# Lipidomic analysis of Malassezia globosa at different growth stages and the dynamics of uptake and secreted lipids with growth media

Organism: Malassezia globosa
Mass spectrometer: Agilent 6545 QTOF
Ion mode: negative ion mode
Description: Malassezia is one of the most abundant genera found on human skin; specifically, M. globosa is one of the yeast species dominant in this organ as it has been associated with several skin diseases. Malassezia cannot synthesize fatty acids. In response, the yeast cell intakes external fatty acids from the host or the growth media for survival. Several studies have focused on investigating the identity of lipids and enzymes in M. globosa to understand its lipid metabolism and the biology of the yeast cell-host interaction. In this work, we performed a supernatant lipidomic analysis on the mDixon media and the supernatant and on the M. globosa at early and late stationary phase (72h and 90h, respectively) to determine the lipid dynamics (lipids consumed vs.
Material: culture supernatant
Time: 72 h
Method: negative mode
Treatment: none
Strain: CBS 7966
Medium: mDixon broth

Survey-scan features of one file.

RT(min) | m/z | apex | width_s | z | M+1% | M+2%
17.90 | 154.984 | 1.0e3 | 4 | - | - | -
17.90 | 1300.304 | 9.3e2 | 5 | - | - | -
17.91 | 161.004 | 9.3e2 | 17 | - | - | -
17.95 | 192.015 | 1.0e3 | 9 | - | - | -
17.95 | 1271.257 | 1.1e3 | 6 | 1 | 122 | 83
17.95 | 309.174 | 1.0e3 | 5 | - | - | -
17.96 | 128.002 | 9.3e2 | 10 | - | - | -
17.97 | 219.029 | 1.2e3 | 14 | - | - | -
17.99 | 457.299 | 9.5e2 | 12 | - | - | -
18.00 | 118.001 | 1.0e3 | 4 | - | - | -
18.01 | 102.006 | 9.2e2 | 6 | - | - | -
18.01 | 173.006 | 9.8e2 | 4 | - | - | -
18.02 | 665.554 | 1.3e3 | 5 | - | - | -
18.04 | 461.330 | 1.4e3 | 6 | - | - | -
18.04 | 257.937 | 1.2e3 | 5 | - | - | -
18.05 | 246.026 | 1.1e3 | 10 | - | - | -
18.05 | 501.324 | 1.0e3 | 13 | - | - | -
18.06 | 501.307 | 1.1e3 | 4 | - | - | -
18.06 | 161.012 | 9.3e2 | 3 | - | - | -
18.06 | 233.009 | 2.4e3 | 5 | - | - | -
18.07 | 182.988 | 1.0e3 | 3 | - | - | -
18.07 | 189.023 | 9.5e2 | 15 | - | - | -
18.08 | 490.319 | 1.3e3 | 8 | - | - | -
18.08 | 413.309 | 1.1e3 | 5 | - | - | -
18.10 | 190.019 | 1.9e3 | 11 | - | - | -
18.10 | 176.021 | 1.1e3 | 3 | - | - | -
18.10 | 502.324 | 1.3e3 | 8 | - | - | -
18.10 | 221.023 | 9.2e2 | 7 | - | - | -
18.11 | 109.042 | 1.2e3 | 3 | - | - | -
18.11 | 529.322 | 1.0e3 | 4 | - | - | -
18.12 | 686.549 | 1.4e3 | 6 | - | - | -
18.12 | 783.547 | 1.1e3 | 6 | - | - | -
18.12 | 428.308 | 9.3e2 | 14 | - | - | -
18.13 | 490.315 | 1.0e3 | 5 | - | - | -
18.13 | 757.539 | 1.2e3 | 4 | - | - | -
18.15 | 556.373 | 9.3e2 | 18 | - | - | -
18.15 | 756.537 | 2.1e3 | 6 | - | - | -
18.16 | 262.038 | 9.7e2 | 3 | - | - | -
18.16 | 782.547 | 1.0e3 | 5 | - | - | -
18.17 | 186.957 | 1.2e3 | 2 | - | - | -
18.17 | 107.025 | 1.0e3 | 2 | - | - | -
18.18 | 684.549 | 9.6e2 | 6 | - | - | -
18.18 | 418.326 | 1.0e3 | 11 | - | - | -
18.19 | 129.021 | 1.8e3 | 6 | - | - | -
18.20 | 472.315 | 1.3e3 | 8 | - | - | -
18.20 | 220.027 | 1.2e3 | 8 | - | - | -
18.20 | 312.173 | 1.1e3 | 6 | - | - | -
18.20 | 177.001 | 1.0e3 | 9 | - | - | -
18.21 | 201.055 | 1.1e3 | 4 | - | - | -
18.21 | 248.967 | 1.0e3 | 2 | - | - | -
18.22 | 148.008 | 1.4e3 | 4 | - | - | -
18.23 | 175.874 | 1.5e3 | 9 | - | - | -
18.25 | 558.332 | 1.5e3 | 28 | - | - | -
18.25 | 501.312 | 9.1e2 | 4 | - | - | -
18.25 | 172.830 | 1.1e3 | 6 | - | - | -
18.25 | 490.318 | 1.1e3 | 19 | - | - | -
18.25 | 262.038 | 9.7e2 | 4 | - | - | -
18.26 | 461.331 | 1.2e3 | 4 | - | - | -
18.27 | 218.052 | 1.2e3 | 4 | - | - | -
18.27 | 1013.881 | 1.0e3 | 4 | - | - | -
18.28 | 501.304 | 9.7e2 | 2 | - | - | -
18.28 | 501.327 | 9.6e2 | 5 | - | - | -
18.28 | 162.007 | 1.1e3 | 11 | - | - | -
18.28 | 177.016 | 1.0e3 | 14 | - | - | -
18.29 | 221.024 | 1.1e3 | 5 | - | - | -
18.30 | 1011.875 | 2.4e3 | 5 | 1 | 73 | -
18.30 | 429.304 | 1.9e3 | 6 | - | - | -
18.30 | 217.012 | 9.8e2 | 6 | - | - | -
18.31 | 249.021 | 1.5e3 | 8 | - | - | -
18.32 | 459.316 | 1.9e3 | 41 | - | - | -
18.32 | 501.307 | 1.1e3 | 11 | - | - | -
18.32 | 168.836 | 1.0e3 | 4 | - | - | -
18.33 | 460.333 | 9.1e2 | 11 | - | - | -
18.34 | 105.017 | 1.2e3 | 5 | - | - | -
18.36 | 132.868 | 1.5e3 | 2 | - | - | -
18.36 | 146.012 | 2.0e3 | 22 | - | - | -
18.37 | 265.149 | 1.3e3 | 3 | - | - | -
18.37 | 429.286 | 1.0e3 | 11 | - | - | -
18.38 | 474.313 | 1.3e3 | 2 | - | - | -
18.38 | 189.023 | 9.5e2 | 9 | - | - | -
18.38 | 173.009 | 1.2e3 | 5 | - | - | -
18.38 | 805.985 | 1.0e3 | 10 | - | - | -
18.38 | 233.029 | 9.6e2 | 4 | - | - | -
18.40 | 503.322 | 1.3e3 | 15 | - | - | -
18.41 | 190.019 | 1.6e3 | 4 | - | - | -
18.41 | 128.999 | 1.4e3 | 5 | - | - | -
18.42 | 202.999 | 1.2e3 | 3 | - | - | -
18.42 | 142.925 | 1.1e3 | 3 | - | - | -
18.43 | 504.324 | 9.7e2 | 1 | - | - | -
18.44 | 176.020 | 1.0e3 | 5 | - | - | -
18.45 | 462.314 | 1.4e3 | 18 | - | - | -
18.47 | 666.607 | 1.1e3 | 4 | - | - | -
18.48 | 240.062 | 1.1e3 | 12 | - | - | -
18.49 | 313.079 | 1.7e3 | 6 | - | - | -
18.49 | 747.617 | 1.1e3 | 1 | - | - | -
18.49 | 1463.340 | 1.0e3 | 5 | 1 | 131 | -
18.49 | 255.234 | 9.8e2 | 13 | - | - | -
18.50 | 223.029 | 2.2e3 | 8 | - | - | -
18.50 | 560.330 | 1.0e3 | 9 | 1 | 53 | -
18.51 | 335.013 | 1.2e3 | 5 | - | - | -
